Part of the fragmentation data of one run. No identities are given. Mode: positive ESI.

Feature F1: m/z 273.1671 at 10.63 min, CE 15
107.061[14.6]; 109.076[13.8]; 120.080[13.0]; 130.050[13.0]; 135.092[21.8]; 135.110[17.1]; 145.044[18.7]; 160.077[21.0]; 175.109[24.4]; 177.091[18.7]; 180.081[43.9]; 186.128[11.4]; 187.107[18.7]; 193.916[26.8]; 214.130[23.6]; 226.087[11.4]; 232.016[19.5]; 273.168[100.0]

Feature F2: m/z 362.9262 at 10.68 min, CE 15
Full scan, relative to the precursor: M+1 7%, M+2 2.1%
134.072[62.2]; 162.134[83.8]; 182.171[75.7]; 198.104[51.4]; 200.143[83.8]; 226.950[51.4]; 259.233[100.0]; 268.143[45.9]; 291.139[43.2]; 293.295[51.4]; 335.034[40.6]

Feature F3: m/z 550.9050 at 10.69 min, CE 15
144.925[68.4]; 220.245[73.7]; 296.328[68.4]; 299.355[44.8]; 356.251[100.0]; 380.112[50.0]; 407.244[73.7]; 418.823[50.0]; 429.278[47.4]; 447.286[73.7]; 473.542[44.8]; 485.909[68.4]; 493.346[47.4]; 497.177[81.6]; 513.569[76.3]; 524.389[50.0]; 534.122[81.6]; 544.976[84.2]

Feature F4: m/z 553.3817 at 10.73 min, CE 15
148.964[2.7]; 156.989[3.3]; 209.029[3.9]; 266.106[3.3]; 325.206[3.9]; 328.153[3.6]; 351.339[3.1]; 355.355[5.5]; 360.814[4.6]; 423.737[4.6]; 431.187[3.9]; 437.050[3.6]; 437.852[3.9]; 442.109[3.3]; 507.966[8.2]; 510.820[3.4]; 528.535[5.5]; 553.381[100.0]

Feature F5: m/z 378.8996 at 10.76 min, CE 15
133.078[37.3]; 173.056[43.1]; 176.029[31.4]; 184.894[35.3]; 201.087[43.1]; 241.045[29.4]; 242.939[27.4]; 245.177[37.3]; 284.997[31.4]; 308.139[100.0]; 309.244[54.9]; 343.216[39.2]

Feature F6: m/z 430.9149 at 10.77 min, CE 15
158.962[25.2]; 190.097[36.6]; 195.171[25.2]; 218.133[22.9]; 226.951[67.5]; 230.086[26.3]; 285.132[43.5]; 311.293[82.4]; 311.305[43.5]; 312.303[26.3]; 313.293[22.1]; 313.300[27.3]; 376.151[41.2]; 401.138[21.7]; 415.142[52.8]; 415.151[100.0]; 416.140[26.3]; 416.155[46.5]

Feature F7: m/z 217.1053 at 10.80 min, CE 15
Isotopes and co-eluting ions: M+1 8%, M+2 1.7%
106.067[100.0]; 115.054[82.9]; 136.021[45.4]; 148.089[68.3]; 158.835[56.1]; 160.052[36.6]; 162.126[51.2]; 175.095[54.3]; 175.099[62.7]; 177.078[56.1]; 200.073[97.6]; 208.769[100.0]; 217.107[53.7]

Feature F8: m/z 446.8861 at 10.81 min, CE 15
174.937[54.3]; 185.889[62.8]; 195.998[54.3]; 218.831[40.0]; 231.180[100.0]; 304.916[42.9]; 306.129[80.0]; 312.322[51.4]; 369.301[40.0]; 391.133[48.6]; 400.427[100.0]; 402.988[40.0]; 407.229[42.9]; 415.031[77.2]; 425.695[48.6]

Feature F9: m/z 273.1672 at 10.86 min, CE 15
108.042[21.9]; 141.071[54.3]; 143.088[45.0]; 152.060[17.3]; 156.923[16.2]; 159.063[39.3]; 177.104[32.3]; 179.196[26.6]; 185.101[24.3]; 185.940[53.1]; 191.198[27.7]; 205.050[16.2]; 223.760[31.2]; 232.159[18.5]; 243.120[19.6]; 258.084[31.2]; 273.167[100.0]

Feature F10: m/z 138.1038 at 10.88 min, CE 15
103.371[90.5]; 122.084[66.7]; 135.092[100.0]

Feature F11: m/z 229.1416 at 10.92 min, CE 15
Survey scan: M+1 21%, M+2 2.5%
110.098[60.0]; 115.908[56.9]; 116.861[66.1]; 117.059[58.4]; 119.024[53.8]; 120.945[55.3]; 121.948[58.4]; 162.200[49.2]; 168.906[47.7]; 173.111[69.2]; 174.109[90.1]; 174.127[58.4]; 175.121[55.4]; 188.116[44.6]; 214.940[44.6]; 214.996[80.0]; 221.899[61.5]; 229.145[100.0]

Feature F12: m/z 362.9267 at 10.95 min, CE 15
117.054[58.5]; 170.059[100.0]; 224.030[61.0]; 249.052[56.1]; 291.087[34.2]; 325.146[80.5]

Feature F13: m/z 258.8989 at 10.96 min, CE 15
123.045[100.0]; 129.046[26.7]; 143.074[29.1]; 148.115[32.7]; 150.079[49.1]; 153.142[38.2]; 154.967[34.0]; 158.098[29.1]; 173.067[34.5]; 187.138[76.4]; 189.112[41.8]; 196.112[38.2]; 218.158[36.4]; 219.124[29.1]; 220.137[43.6]; 234.095[29.1]; 235.153[27.3]; 241.132[32.7]

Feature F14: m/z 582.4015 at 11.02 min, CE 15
106.950[19.4]; 158.971[13.0]; 174.940[29.7]; 184.890[40.5]; 186.050[13.5]; 201.170[14.6]; 203.063[15.1]; 226.947[16.7]; 227.282[27.5]; 242.927[100.0]; 254.927[15.7]; 282.973[16.7]; 378.902[17.3]; 401.046[19.4]; 425.454[18.9]; 444.388[18.9]; 481.226[16.7]; 582.407[84.9]

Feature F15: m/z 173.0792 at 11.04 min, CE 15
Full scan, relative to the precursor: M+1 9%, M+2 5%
105.040[50.0]; 107.064[56.7]; 109.860[31.1]; 117.065[100.0]; 118.065[44.6]; 122.870[37.8]; 123.995[41.9]; 126.839[35.1]; 128.867[58.1]; 128.888[35.1]; 142.052[32.4]; 143.939[31.1]; 145.135[50.0]; 156.930[28.4]; 157.089[35.1]; 159.100[28.4]; 161.097[29.7]; 163.151[39.2]

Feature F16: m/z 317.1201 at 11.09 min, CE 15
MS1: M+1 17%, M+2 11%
143.086[47.2]; 160.114[52.8]; 184.096[44.4]; 184.889[61.1]; 248.985[100.0]; 260.134[88.9]; 279.145[66.7]; 297.169[69.4]; 305.257[97.2]; 317.118[76.4]

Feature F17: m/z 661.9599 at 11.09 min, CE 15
132.986[70.6]; 136.940[70.6]; 264.929[52.9]; 275.105[50.0]; 330.769[79.4]; 370.359[64.7]; 389.203[73.5]; 394.902[73.5]; 439.658[55.9]; 452.229[58.8]; 460.973[64.7]; 489.350[94.1]; 526.522[82.4]; 575.270[67.6]; 594.215[70.6]; 597.303[64.7]; 629.401[82.4]; 629.551[100.0]

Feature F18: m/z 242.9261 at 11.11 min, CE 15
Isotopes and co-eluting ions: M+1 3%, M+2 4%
120.077[46.4]; 123.054[44.9]; 128.060[47.6]; 129.939[42.0]; 145.050[50.7]; 162.103[79.7]; 167.048[37.7]; 168.078[44.9]; 175.191[100.0]; 182.957[34.8]; 184.092[36.2]; 188.065[42.0]; 196.964[97.1]; 204.171[60.9]; 213.914[55.0]; 215.163[42.0]; 218.015[63.8]; 226.025[59.4]

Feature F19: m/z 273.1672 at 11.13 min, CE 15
105.070[9.6]; 109.053[10.1]; 118.064[9.8]; 134.022[8.0]; 160.111[15.6]; 161.079[8.9]; 174.116[17.3]; 201.211[14.7]; 205.048[8.4]; 215.095[8.4]; 215.163[16.0]; 216.141[13.7]; 230.098[10.2]; 231.169[9.8]; 232.132[14.2]; 237.895[16.9]; 255.202[10.2]; 273.167[100.0]

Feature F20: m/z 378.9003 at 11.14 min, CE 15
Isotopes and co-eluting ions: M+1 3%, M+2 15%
104.052[34.2]; 144.934[46.3]; 145.091[43.9]; 184.892[63.4]; 195.000[48.1]; 202.171[43.9]; 215.063[48.8]; 232.110[82.9]; 313.172[56.1]; 321.194[63.4]; 322.115[46.3]; 327.247[75.6]; 328.177[100.0]; 339.209[39.0]; 354.226[46.3]

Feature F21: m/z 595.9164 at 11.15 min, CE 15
122.926[47.4]; 123.936[21.7]; 168.089[22.6]; 190.915[35.1]; 226.950[43.3]; 258.902[28.9]; 272.018[27.8]; 274.013[25.8]; 308.837[23.7]; 340.355[20.6]; 357.148[22.7]; 439.760[26.8]; 455.332[30.9]; 463.446[27.8]; 484.831[32.0]; 490.266[23.7]; 562.346[22.1]; 562.361[100.0]

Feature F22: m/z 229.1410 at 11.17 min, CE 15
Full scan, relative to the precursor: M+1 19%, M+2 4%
120.003[61.0]; 129.151[50.8]; 130.066[54.2]; 145.104[45.8]; 145.144[55.9]; 146.098[49.1]; 148.086[94.9]; 149.093[42.4]; 160.889[52.4]; 162.908[49.1]; 168.103[54.2]; 171.996[45.6]; 174.103[42.4]; 179.017[45.8]; 187.793[44.1]; 196.924[100.0]; 201.111[67.8]; 213.110[57.5]

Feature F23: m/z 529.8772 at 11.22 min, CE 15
122.106[78.1]; 126.974[56.2]; 145.996[59.4]; 156.984[56.2]; 158.967[59.4]; 177.112[68.8]; 190.051[59.4]; 234.980[81.2]; 242.924[56.2]; 246.012[62.5]; 250.316[84.4]; 329.135[62.5]; 368.285[96.9]; 396.837[59.4]; 418.224[87.5]; 419.007[100.0]; 499.075[78.1]; 503.361[53.1]

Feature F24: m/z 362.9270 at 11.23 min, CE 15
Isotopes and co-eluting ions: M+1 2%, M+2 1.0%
128.053[44.9]; 142.063[55.0]; 154.082[47.5]; 163.001[42.5]; 180.104[70.0]; 181.077[100.0]; 231.058[97.5]; 234.831[47.5]; 239.144[37.5]; 243.105[92.5]; 250.114[70.0]; 277.123[60.0]

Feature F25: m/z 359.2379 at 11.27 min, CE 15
104.991[4.5]; 143.087[4.5]; 146.068[8.5]; 151.081[10.9]; 192.105[5.0]; 224.030[4.7]; 236.106[5.9]; 236.922[5.0]; 238.862[13.5]; 242.890[6.1]; 250.137[6.8]; 268.294[5.7]; 302.182[5.4]; 315.143[4.0]; 317.138[4.7]; 333.272[4.0]; 339.416[4.5]; 359.241[100.0]

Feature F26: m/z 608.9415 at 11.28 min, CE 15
184.890[26.7]; 202.049[33.7]; 220.037[46.5]; 266.999[100.0]; 284.850[41.6]; 301.058[28.7]; 310.308[41.6]; 312.224[27.7]; 355.070[97.0]; 356.063[35.6]; 357.027[31.7]; 400.981[34.6]; 457.681[36.6]; 472.099[24.8]; 481.719[29.7]; 527.556[39.6]; 545.379[29.7]; 551.155[53.5]

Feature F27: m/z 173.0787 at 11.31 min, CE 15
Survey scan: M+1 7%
101.931[48.8]; 103.059[44.2]; 103.114[79.1]; 104.862[44.2]; 110.130[100.0]; 114.050[79.1]; 119.064[81.4]; 129.024[55.7]; 130.065[86.0]; 132.082[53.5]; 134.074[60.4]; 134.099[46.5]; 136.049[48.8]; 156.066[48.8]; 161.119[46.5]; 167.790[53.5]; 167.819[48.8]; 167.987[72.1]

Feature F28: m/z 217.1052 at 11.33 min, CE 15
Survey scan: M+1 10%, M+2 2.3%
105.073[23.3]; 107.081[15.3]; 115.053[66.6]; 119.061[15.4]; 129.064[14.3]; 140.973[23.6]; 146.083[15.4]; 159.094[33.6]; 177.113[32.8]; 185.904[25.6]; 191.131[41.0]; 201.110[15.4]; 203.043[27.7]; 217.106[100.0]

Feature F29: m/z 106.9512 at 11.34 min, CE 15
106.066[100.0]

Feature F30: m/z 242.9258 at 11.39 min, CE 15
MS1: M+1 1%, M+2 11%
111.871[43.9]; 122.906[66.7]; 130.043[45.5]; 137.107[45.5]; 142.038[66.7]; 162.121[71.2]; 172.895[62.1]; 173.059[100.0]; 173.113[42.4]; 174.141[50.0]; 175.957[83.3]; 189.158[54.5]; 192.827[71.2]; 198.131[62.1]; 204.098[46.9]; 208.903[45.5]; 214.116[48.5]; 235.968[66.7]

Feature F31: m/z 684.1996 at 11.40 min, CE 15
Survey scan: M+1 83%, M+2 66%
147.067[19.9]; 149.048[10.9]; 207.034[15.5]; 221.084[41.2]; 266.999[28.7]; 281.052[16.6]; 281.057[7.3]; 324.986[19.4]; 325.983[8.2]; 341.019[100.0]; 342.015[29.5]; 355.070[24.8]; 356.064[7.6]; 356.070[17.3]; 357.068[8.1]; 429.087[60.1]; 430.085[23.7]; 431.087[8.2]

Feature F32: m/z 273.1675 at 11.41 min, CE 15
121.070[21.5]; 130.062[19.8]; 146.093[18.1]; 154.076[22.4]; 174.130[20.6]; 181.085[31.8]; 193.140[25.8]; 197.106[20.6]; 198.128[19.8]; 198.818[21.5]; 199.073[15.5]; 201.120[18.1]; 204.141[17.2]; 212.100[26.6]; 215.173[38.7]; 216.078[20.6]; 231.105[17.2]; 273.167[100.0]

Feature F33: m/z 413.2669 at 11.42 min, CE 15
114.091[66.7]; 163.894[50.0]; 209.798[70.0]; 240.126[56.7]; 255.231[63.3]; 278.843[56.7]; 282.223[50.0]; 298.278[73.3]; 302.134[50.0]; 325.210[80.0]; 356.047[56.7]; 357.095[100.0]; 387.217[73.3]; 413.265[80.0]

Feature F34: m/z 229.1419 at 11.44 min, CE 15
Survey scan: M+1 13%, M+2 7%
107.084[93.9]; 117.045[65.3]; 130.068[69.4]; 132.821[57.1]; 133.105[51.0]; 140.053[100.0]; 143.856[91.8]; 148.086[53.1]; 149.082[63.3]; 150.176[57.1]; 174.103[73.5]; 181.067[89.8]; 190.133[61.2]; 191.092[51.0]; 196.803[95.9]; 206.220[75.5]; 214.046[59.2]; 229.145[49.0]

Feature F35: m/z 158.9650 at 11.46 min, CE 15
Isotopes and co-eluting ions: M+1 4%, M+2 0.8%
115.053[46.0]; 117.059[54.0]; 132.085[32.0]; 143.073[100.0]; 146.082[53.9]

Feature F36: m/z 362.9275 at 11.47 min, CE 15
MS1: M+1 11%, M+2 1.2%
127.079[97.4]; 186.915[51.3]; 211.070[41.0]; 211.148[38.5]; 216.135[97.4]; 230.043[100.0]; 230.152[66.7]; 235.039[97.4]; 243.100[71.8]; 243.249[41.0]; 305.149[61.5]; 311.352[46.1]; 314.938[69.2]; 318.938[51.3]; 356.248[53.9]

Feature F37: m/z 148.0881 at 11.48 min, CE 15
110.060[54.1]; 121.050[78.4]; 124.090[64.8]; 133.078[100.0]; 148.089[44.8]

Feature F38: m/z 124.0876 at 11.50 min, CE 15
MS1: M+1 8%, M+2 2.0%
102.887[28.8]; 102.959[26.9]; 103.033[42.2]; 103.090[40.4]; 103.854[100.0]; 106.137[80.8]; 107.060[38.5]; 108.974[30.8]; 112.849[46.2]; 115.036[30.8]; 116.008[28.8]; 118.130[45.9]; 120.962[38.5]; 122.026[80.8]; 124.085[82.7]

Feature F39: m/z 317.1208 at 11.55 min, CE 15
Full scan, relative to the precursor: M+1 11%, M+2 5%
131.073[46.7]; 172.083[100.0]; 184.893[100.0]; 188.144[53.3]; 190.136[44.4]; 191.157[33.3]; 193.100[33.3]; 199.127[57.8]; 217.026[64.5]; 218.151[31.1]; 229.921[37.8]; 258.103[46.7]; 261.083[35.5]; 302.248[35.5]; 317.118[33.3]

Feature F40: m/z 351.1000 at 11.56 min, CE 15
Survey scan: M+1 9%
103.076[100.0]; 142.070[31.8]; 170.937[50.0]; 172.121[36.4]; 177.069[56.8]; 184.885[34.1]; 200.929[42.7]; 217.839[34.1]; 237.150[34.1]; 310.334[68.2]

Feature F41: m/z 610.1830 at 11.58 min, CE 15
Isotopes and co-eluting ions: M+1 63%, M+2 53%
147.066[31.9]; 149.045[17.8]; 221.085[67.8]; 222.087[7.5]; 250.967[5.6]; 267.000[75.8]; 267.999[26.9]; 268.995[5.9]; 281.052[50.4]; 282.052[11.8]; 326.969[6.2]; 355.070[100.0]; 356.070[40.3]; 357.067[34.9]; 384.951[6.6]; 400.983[18.9]; 402.986[6.1]; 415.038[7.9]

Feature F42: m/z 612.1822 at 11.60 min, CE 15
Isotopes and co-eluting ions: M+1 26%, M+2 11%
147.066[20.4]; 149.045[18.0]; 221.085[53.0]; 222.084[19.2]; 267.000[66.2]; 268.002[40.9]; 268.993[36.8]; 268.999[21.6]; 281.050[32.9]; 282.053[21.3]; 283.050[19.8]; 355.070[56.2]; 356.064[36.3]; 356.072[87.1]; 357.068[100.0]; 359.066[16.7]; 401.983[17.0]; 612.178[23.1]

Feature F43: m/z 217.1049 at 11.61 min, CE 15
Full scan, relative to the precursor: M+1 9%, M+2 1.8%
108.080[37.5]; 115.041[42.3]; 133.014[46.4]; 138.101[58.9]; 143.076[33.9]; 144.084[35.6]; 145.086[64.3]; 150.036[41.1]; 157.080[42.6]; 158.095[35.7]; 159.099[46.4]; 175.099[53.6]; 175.112[51.8]; 178.109[39.3]; 178.121[100.0]; 178.132[39.3]; 192.081[55.4]; 217.106[62.5]

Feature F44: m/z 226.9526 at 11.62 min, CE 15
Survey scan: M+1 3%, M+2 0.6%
117.057[45.7]; 118.876[39.1]; 121.103[32.6]; 133.065[60.9]; 144.079[60.9]; 149.081[100.0]; 154.121[34.8]; 172.076[73.9]; 175.096[34.8]; 182.153[39.1]; 200.121[63.0]; 208.168[43.0]; 210.126[39.1]; 212.116[45.7]; 213.110[45.7]; 214.148[30.4]; 214.998[67.4]

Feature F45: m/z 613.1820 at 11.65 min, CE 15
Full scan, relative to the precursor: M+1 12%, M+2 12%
122.928[17.3]; 147.067[50.5]; 191.920[22.7]; 221.087[26.0]; 222.085[29.0]; 265.021[21.3]; 267.001[25.0]; 268.000[35.0]; 282.044[17.2]; 355.071[42.2]; 356.068[42.9]; 357.069[100.0]; 358.069[37.4]; 359.066[19.6]; 403.982[17.8]; 417.032[18.4]; 585.992[22.7]; 613.180[27.1]

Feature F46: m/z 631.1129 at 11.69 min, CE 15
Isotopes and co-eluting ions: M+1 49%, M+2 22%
107.966[30.5]; 158.966[57.9]; 216.923[24.4]; 226.955[22.9]; 244.925[22.9]; 247.056[30.5]; 251.100[27.4]; 284.833[32.0]; 323.333[24.4]; 327.223[25.8]; 347.168[22.9]; 362.925[29.0]; 550.197[39.6]; 573.324[36.6]; 605.754[42.7]; 622.386[32.0]; 622.970[24.4]; 631.114[100.0]

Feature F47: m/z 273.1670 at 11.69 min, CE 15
100.049[17.9]; 106.067[10.7]; 131.072[11.3]; 152.099[25.6]; 160.981[19.1]; 161.093[19.1]; 174.079[10.7]; 176.098[19.7]; 176.106[15.5]; 181.081[12.5]; 201.047[9.5]; 215.131[23.9]; 217.164[25.0]; 231.159[21.5]; 233.076[11.3]; 254.134[13.7]; 257.206[22.1]; 273.168[100.0]

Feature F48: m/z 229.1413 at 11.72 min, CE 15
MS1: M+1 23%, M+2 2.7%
100.080[46.9]; 112.114[57.8]; 132.069[48.4]; 134.071[60.7]; 142.087[56.2]; 144.810[71.9]; 146.060[43.8]; 146.098[56.2]; 148.088[100.0]; 149.900[46.7]; 160.903[43.8]; 174.130[45.3]; 180.973[53.1]; 187.125[46.9]; 189.139[48.4]; 191.069[53.1]; 219.056[51.6]; 229.138[96.5]

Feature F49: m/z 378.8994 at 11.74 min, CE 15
106.952[30.0]; 145.076[100.0]; 158.962[32.0]; 202.048[44.0]; 213.766[30.0]; 308.287[40.0]; 310.278[44.0]; 342.849[54.0]

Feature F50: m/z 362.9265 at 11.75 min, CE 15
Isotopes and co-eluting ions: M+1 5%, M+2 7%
106.064[28.9]; 146.100[38.5]; 151.123[100.0]; 254.006[50.0]; 269.215[38.5]; 305.134[30.8]; 347.162[90.4]

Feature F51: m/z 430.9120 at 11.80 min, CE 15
158.965[50.8]; 226.948[22.4]; 226.955[36.7]; 311.289[100.0]; 349.213[32.1]; 412.856[41.5]; 426.096[39.6]

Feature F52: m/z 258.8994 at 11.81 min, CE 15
119.058[32.6]; 131.049[30.6]; 132.101[42.8]; 137.107[30.6]; 144.079[32.6]; 153.844[30.6]; 159.094[49.0]; 159.174[36.7]; 173.153[69.1]; 189.154[42.8]; 191.156[42.8]; 199.102[87.7]; 203.146[46.9]; 206.184[40.8]; 217.148[100.0]; 220.186[46.7]; 231.112[30.6]; 232.111[30.6]

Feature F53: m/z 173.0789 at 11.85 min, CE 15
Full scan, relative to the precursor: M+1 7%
100.909[40.8]; 106.063[44.9]; 107.862[59.2]; 111.125[48.3]; 115.054[91.1]; 120.997[97.9]; 125.849[44.9]; 135.069[59.2]; 136.834[85.7]; 141.019[63.3]; 145.828[44.9]; 146.099[67.3]; 150.857[53.1]; 156.891[54.6]; 157.933[100.0]; 158.098[95.8]; 159.094[63.3]; 162.992[51.0]

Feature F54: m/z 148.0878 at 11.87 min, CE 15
105.075[57.1]; 107.062[61.2]; 122.090[53.9]; 134.058[35.7]; 148.086[100.0]

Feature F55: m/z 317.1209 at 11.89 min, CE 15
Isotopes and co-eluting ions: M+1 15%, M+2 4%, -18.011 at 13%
131.068[41.4]; 136.038[57.5]; 156.916[37.5]; 173.115[50.0]; 174.011[67.5]; 178.882[52.5]; 184.891[57.5]; 184.979[55.0]; 186.076[40.0]; 192.071[75.0]; 194.087[60.0]; 201.124[60.0]; 221.085[75.0]; 231.091[50.0]; 243.150[100.0]; 306.300[42.5]; 312.086[87.5]; 317.123[72.5]

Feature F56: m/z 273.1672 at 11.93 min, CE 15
107.088[100.0]; 119.073[51.7]; 125.094[18.4]; 151.086[28.7]; 159.092[32.2]; 172.112[21.8]; 173.110[20.7]; 175.122[37.9]; 198.119[43.7]; 213.111[19.5]; 219.010[31.0]; 222.039[51.7]; 232.116[29.9]; 242.973[23.0]; 253.275[23.0]; 256.107[37.9]; 266.228[28.7]; 273.168[71.4]

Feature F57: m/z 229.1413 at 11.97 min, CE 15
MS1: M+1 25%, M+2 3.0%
108.080[57.9]; 113.068[63.1]; 122.056[100.0]; 132.951[70.2]; 134.038[45.6]; 137.170[52.4]; 142.041[56.2]; 149.085[61.3]; 161.087[57.9]; 162.122[93.0]; 163.938[56.2]; 167.928[49.1]; 174.126[84.2]; 175.113[87.7]; 180.221[98.2]; 192.198[63.1]; 210.008[63.1]; 215.752[50.9]

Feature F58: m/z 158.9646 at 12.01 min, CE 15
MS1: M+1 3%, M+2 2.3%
117.059[88.5]; 122.123[92.3]; 131.073[100.0]; 133.075[73.1]; 134.954[57.7]; 147.080[76.9]

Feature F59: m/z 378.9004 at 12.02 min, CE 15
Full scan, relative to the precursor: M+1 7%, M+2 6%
155.888[46.0]; 183.091[74.4]; 184.887[88.4]; 201.050[51.2]; 255.123[39.5]; 258.220[53.5]; 336.063[100.0]; 340.781[90.7]

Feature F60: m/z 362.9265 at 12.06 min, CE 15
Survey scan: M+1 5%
134.069[83.3]; 163.074[52.4]; 175.078[40.5]; 185.982[100.0]; 239.990[33.3]; 240.258[88.1]; 294.159[42.8]; 303.787[50.0]; 304.174[38.1]; 306.005[35.7]; 346.237[38.1]

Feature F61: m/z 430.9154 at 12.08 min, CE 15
158.032[17.2]; 158.966[11.8]; 184.955[13.3]; 226.947[21.9]; 230.911[18.0]; 249.050[15.7]; 252.885[11.8]; 256.798[14.1]; 307.013[11.8]; 310.356[17.2]; 311.292[23.1]; 311.299[100.0]; 313.199[11.8]; 313.300[28.2]; 317.015[14.1]; 333.848[13.3]; 400.988[11.8]; 415.509[15.7]

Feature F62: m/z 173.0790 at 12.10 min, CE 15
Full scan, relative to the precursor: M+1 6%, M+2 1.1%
101.002[72.6]; 105.037[70.8]; 116.990[41.5]; 118.049[92.7]; 119.072[100.0]; 119.983[46.3]; 128.036[58.5]; 130.017[80.5]; 130.070[70.8]; 134.070[56.1]; 135.948[43.9]; 138.926[48.8]; 142.065[73.2]; 146.081[48.8]; 158.095[58.5]; 158.104[46.3]; 160.105[53.2]; 162.994[48.1]

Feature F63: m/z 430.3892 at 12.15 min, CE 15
158.967[20.6]; 239.096[17.0]; 277.073[16.1]; 311.289[33.4]; 311.294[100.0]; 349.162[19.7]

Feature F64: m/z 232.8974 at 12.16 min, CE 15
104.073[80.5]; 130.069[48.8]; 130.830[48.8]; 132.081[68.3]; 136.085[48.8]; 145.104[48.8]; 147.094[97.6]; 148.089[82.9]; 156.080[70.7]; 161.110[48.8]; 168.069[70.7]; 175.053[65.9]; 176.119[70.7]; 190.109[100.0]; 190.115[44.3]; 190.140[70.7]; 191.134[65.6]; 200.136[97.6]

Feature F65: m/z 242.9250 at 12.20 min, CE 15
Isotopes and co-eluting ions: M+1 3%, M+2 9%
107.084[37.3]; 109.102[47.1]; 114.092[46.4]; 116.027[39.2]; 122.072[94.1]; 133.010[100.0]; 134.007[58.7]; 136.088[41.2]; 147.084[62.7]; 157.086[41.2]; 173.110[54.5]; 174.107[37.3]; 179.210[82.2]; 180.007[68.6]; 200.049[49.0]; 224.134[43.1]; 227.129[64.7]; 230.032[41.2]

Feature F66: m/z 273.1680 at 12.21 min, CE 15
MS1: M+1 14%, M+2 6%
103.880[20.1]; 114.057[13.3]; 123.043[21.6]; 129.074[23.0]; 131.060[16.5]; 135.097[22.3]; 162.126[14.4]; 164.091[13.7]; 175.096[14.4]; 182.097[13.7]; 190.100[17.2]; 199.071[28.0]; 216.174[20.1]; 231.143[17.2]; 234.123[18.0]; 245.867[53.2]; 257.807[18.7]; 273.168[100.0]

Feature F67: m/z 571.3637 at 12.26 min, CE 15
114.102[30.9]; 121.130[29.0]; 158.066[61.7]; 208.781[29.0]; 232.892[63.5]; 233.076[47.2]; 242.922[58.1]; 242.931[50.8]; 304.977[67.1]; 328.846[49.0]; 367.128[83.5]; 369.027[38.1]; 414.403[38.1]; 431.704[52.6]; 435.173[50.8]; 512.371[36.3]; 544.413[49.0]; 571.357[100.0]

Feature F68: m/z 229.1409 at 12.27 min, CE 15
124.086[35.5]; 132.078[68.9]; 144.058[40.0]; 145.077[62.2]; 147.081[35.5]; 147.106[68.9]; 149.085[68.9]; 156.078[42.2]; 159.058[42.2]; 174.089[42.2]; 174.112[37.8]; 176.122[37.8]; 190.109[46.1]; 200.127[46.7]; 201.047[71.1]; 202.095[53.3]; 202.133[57.8]; 229.143[100.0]

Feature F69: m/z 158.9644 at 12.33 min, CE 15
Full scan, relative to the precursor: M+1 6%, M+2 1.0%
106.115[37.5]; 113.028[42.5]; 121.064[40.0]; 122.072[50.0]; 140.050[100.0]; 142.067[80.0]; 144.059[55.0]; 145.067[45.0]; 147.077[65.0]; 157.086[37.5]

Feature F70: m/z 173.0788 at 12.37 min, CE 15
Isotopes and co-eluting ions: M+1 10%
104.039[35.9]; 117.071[45.2]; 125.068[61.0]; 126.016[79.1]; 128.163[76.9]; 130.068[56.4]; 131.078[71.8]; 131.882[69.1]; 142.142[51.3]; 145.965[100.0]; 159.094[50.5]; 159.107[43.6]; 159.932[38.5]; 160.049[59.0]; 160.087[48.7]; 161.096[48.7]; 162.062[56.4]; 162.087[84.6]

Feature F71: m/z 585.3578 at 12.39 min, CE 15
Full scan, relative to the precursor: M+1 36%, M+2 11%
123.939[53.1]; 191.032[91.4]; 232.999[68.6]; 252.900[54.3]; 254.785[97.1]; 283.264[80.0]; 316.169[60.0]; 354.247[74.3]; 375.446[68.6]; 400.485[60.0]; 401.743[48.6]; 448.016[85.7]; 481.314[68.6]; 513.447[62.8]; 529.304[91.4]; 534.728[54.3]; 560.430[100.0]; 575.120[80.0]

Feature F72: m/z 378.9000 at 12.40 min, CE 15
175.002[100.0]; 203.982[48.8]; 221.104[46.5]; 238.114[88.4]; 245.074[65.1]; 285.357[37.2]; 352.109[32.6]

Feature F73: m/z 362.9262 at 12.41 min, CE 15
174.103[46.3]; 199.087[75.6]; 226.207[100.0]; 305.057[58.5]; 346.407[34.2]

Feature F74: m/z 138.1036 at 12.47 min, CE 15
122.086[100.0]; 138.104[43.8]

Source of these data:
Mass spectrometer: Waters SYNAPT G2-S
